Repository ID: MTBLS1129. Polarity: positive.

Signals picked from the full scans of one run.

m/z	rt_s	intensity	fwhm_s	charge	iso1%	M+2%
473.361	512	8.7e3	4	1	33	-
533.386	512	7.0e3	13	-	-	-
512.430	512	6.8e3	4	1	35	9
540.459	512	4.9e3	3	1	44	-
229.139	514	1.1e4	18	-	-	-
413.471	515	1.5e4	2	1	6	-
149.023	515	1.4e4	5	-	-	-
166.104	515	7.0e3	63	-	-	-
429.240	515	6.2e3	3	1	26	13
733.554	516	1.1e4	25	-	-	-
118.065	518	6.3e3	7	-	-	-
732.553	518	2.9e4	24	-	-	-
234.040	519	2.3e4	136	1	14	-
401.342	519	5.2e3	3	-	-	-
832.571	519	6.8e3	4	-	-	-
754.532	519	3.2e4	4	1	38	-
261.130	519	8.8e3	16	-	-	-
550.627	519	8.0e3	5	1	41	-
788.552	519	5.8e3	5	1	46	-
766.568	520	7.6e3	6	-	-	-
359.243	520	5.2e3	2	-	-	-
427.287	520	5.5e3	2	-	-	-
459.302	520	8.4e3	3	1	36	8
248.055	521	4.9e3	34	1	18	-
149.082	524	4.9e3	115	-	-	-
312.325	530	1.1e4	4	1	21	-
220.026	530	5.9e3	9	-	-	-
441.296	531	1.9e4	5	1	26	-
419.315	531	1.3e4	5	1	26	-
279.092	531	1.1e4	39	-	-	-
520.508	533	1.3e4	7	1	36	9
560.498	533	6.6e3	7	1	36	-
229.142	535	6.3e3	5	-	-	-
220.023	536	5.7e3	7	1	15	-
220.026	537	4.9e3	2	-	-	-
209.203	540	2.4e4	2	-	-	-
312.328	540	1.1e4	2	-	-	-
141.000	540	1.0e4	2	-	-	-
280.097	540	9.8e3	1	-	-	-
316.932	540	8.1e3	2	-	-	-
212.070	540	8.0e3	1	-	-	-
167.992	540	6.7e3	2	-	-	-
318.927	540	5.0e3	2	-	-	-
147.931	541	1.7e4	85	-	-	-
220.026	541	5.4e3	6	-	-	-
781.551	541	5.2e3	24	-	-	-
455.312	541	5.1e3	6	-	-	-
220.023	543	4.9e3	4	-	-	-
220.026	549	5.0e3	9	-	-	-
149.931	550	1.7e4	76	-	-	-
405.256	550	5.4e3	4	-	-	-
261.130	560	6.3e3	26	1	15	-
217.104	562	7.1e3	21	-	-	-
139.990	563	5.0e3	4	-	-	-
429.372	567	1.2e4	3	1	35	6
405.263	568	7.5e3	3	-	-	-
375.202	570	9.7e3	2	-	-	-
140.999	570	8.2e3	2	-	-	-
310.313	570	7.7e3	2	-	-	-
280.096	570	7.4e3	3	-	-	-
167.993	570	7.2e3	1	-	-	-
123.092	571	1.3e4	145	-	-	-
236.070	571	5.4e3	6	-	-	-
229.140	571	8.3e3	47	-	-	-
359.237	571	5.0e3	19	-	-	-
261.130	571	8.0e3	10	-	-	-
166.105	571	7.1e3	63	-	-	-
220.023	572	5.1e3	9	1	20	-
569.379	573	6.0e3	4	1	38	11
531.405	573	2.7e4	3	1	36	12
449.283	574	9.8e3	4	-	-	-
261.133	574	7.6e3	2	-	-	-
576.408	574	5.2e3	17	-	-	-
279.092	578	8.8e3	38	1	21	-
532.385	583	5.9e3	12	1	39	-
429.370	584	5.2e3	6	-	-	-
220.023	586	4.9e3	5	-	-	-
316.929	600	7.2e3	3	-	-	-
140.998	600	6.8e3	2	-	-	-
280.095	600	6.6e3	1	-	-	-
229.139	601	9.0e3	12	-	-	-
786.595	601	6.5e3	39	-	-	-
236.070	601	5.5e3	23	-	-	-
780.549	602	5.0e3	24	-	-	-
808.577	602	6.9e3	32	-	-	-
488.356	602	4.9e3	32	-	-	-
220.023	604	5.4e3	15	-	-	-
236.070	605	5.0e3	3	-	-	-
229.139	607	8.4e3	5	-	-	-
558.483	608	1.0e4	5	1	37	-
518.491	608	7.5e3	6	1	40	12
229.139	614	8.8e3	6	-	-	-
576.408	614	5.3e3	32	1	34	-
236.070	615	5.8e3	10	-	-	-
261.130	615	9.2e3	55	-	-	-
229.139	624	7.2e3	8	-	-	-
236.073	624	5.6e3	3	-	-	-
236.070	625	6.0e3	3	-	-	-
234.040	628	1.7e4	25	1	14	-
220.023	628	5.3e3	7	-	-	-
370.354	630	2.0e4	2	-	-	-
140.999	630	9.7e3	2	-	-	-
280.099	630	7.4e3	2	-	-	-
167.994	630	7.1e3	2	-	-	-
310.311	630	7.0e3	2	-	-	-
338.339	630	6.4e3	1	-	-	-
111.091	630	1.3e4	4	1	10	-
97.075	631	8.9e3	5	-	-	-
102.128	634	2.3e4	6	1	6	-
229.142	634	1.2e4	4	-	-	-
279.092	634	8.7e3	26	1	21	-
326.874	634	5.4e3	3	-	-	-
147.104	635	3.6e4	2	-	-	-
106.059	635	2.7e4	1	-	-	-
361.235	635	2.0e4	3	1	21	-
149.931	635	1.3e4	2	-	-	-
121.966	635	1.2e4	2	-	-	-
145.263	635	1.2e4	1	-	-	-
301.074	635	8.2e3	2	1	19	-
254.141	635	5.7e3	3	-	-	-
158.963	635	3.0e4	3	-	-	-
125.084	635	2.8e4	146	-	-	-
669.414	635	2.4e4	2	1	32	-
359.239	635	1.9e4	3	-	-	-
217.104	635	1.7e4	3	-	-	-
166.106	635	1.4e4	6	-	-	-
229.139	635	1.1e4	3	-	-	-
713.441	635	1.1e4	2	1	37	-
138.102	635	9.0e3	142	-	-	-
532.380	635	7.7e3	4	1	31	-
150.102	635	6.8e3	7	-	-	-
189.113	635	6.4e3	5	-	-	-
425.214	635	6.1e3	3	-	-	-
447.899	635	5.1e3	2	-	-	-
463.220	635	4.9e3	2	-	-	-
148.086	635	1.3e4	3	-	-	-
110.071	635	7.1e3	149	-	-	-
204.122	635	6.4e3	2	-	-	-
872.532	636	3.2e4	1	-	-	-
305.157	636	3.1e4	2	-	-	-
261.130	636	3.1e4	3	-	-	-
666.478	636	2.9e4	2	-	-	-
912.520	636	2.6e4	1	-	-	-
816.578	636	2.5e4	2	-	-	-
896.538	636	2.0e4	2	-	-	-
858.591	636	2.0e4	2	-	-	-
818.593	636	1.8e4	2	-	-	-
797.512	636	1.6e4	2	-	-	-
721.473	636	1.3e4	1	-	-	-
884.601	636	1.2e4	1	-	-	-
856.573	636	1.1e4	2	-	-	-
860.613	636	1.0e4	3	-	-	-
898.548	636	5.7e3	1	-	-	-
703.844	636	3.5e4	2	-	-	-
761.081	636	3.5e4	2	-	-	-
764.545	636	3.4e4	2	1	65	-
198.940	636	3.2e4	2	-	-	-
779.048	636	3.2e4	2	-	-	-
790.557	636	3.0e4	2	-	-	-
728.521	636	2.8e4	2	1	28	-
793.559	636	2.4e4	2	-	-	-
842.521	636	2.4e4	1	-	-	-
870.538	636	2.3e4	2	-	-	-
494.809	636	2.2e4	2	-	-	-
477.756	636	1.9e4	2	-	-	-
753.537	636	1.8e4	1	-	-	-
383.785	636	1.6e4	2	2	60	-
777.549	636	1.6e4	2	-	-	-
772.059	636	1.5e4	1	1	70	-
785.068	636	1.3e4	1	-	-	-
257.939	636	1.2e4	2	-	-	-
738.525	636	1.1e4	2	-	-	-
416.788	636	1.1e4	2	-	-	-
776.052	636	9.7e3	1	2	136	-
823.522	636	9.4e3	2	-	-	-
974.486	636	7.5e3	2	-	-	-
363.274	636	6.7e3	3	-	-	-
377.764	636	5.5e3	2	-	-	-
859.610	636	5.3e3	3	-	-	-
232.927	636	3.3e4	2	-	-	-
502.326	636	2.9e4	2	1	35	-
410.760	636	2.9e4	2	2	38	-
476.311	636	2.8e4	2	1	24	-
404.784	636	2.7e4	2	-	-	-
764.059	636	2.7e4	1	-	-	-
426.317	636	2.5e4	2	2	64	-
824.531	636	2.4e4	3	-	-	-
721.581	636	2.3e4	1	-	-	-
386.761	636	2.2e4	2	-	-	-
405.785	636	2.0e4	2	2	52	-
339.219	636	1.9e4	2	-	-	-
364.257	636	1.8e4	2	-	-	-
731.597	636	1.8e4	2	-	-	-
743.589	636	1.8e4	2	-	-	-
336.221	636	1.7e4	1	-	-	-
797.622	636	1.7e4	2	-	-	-
766.051	636	1.7e4	2	-	-	-
594.485	636	1.7e4	2	1	36	-
750.039	636	1.7e4	1	-	-	-
702.541	636	1.6e4	2	-	-	-
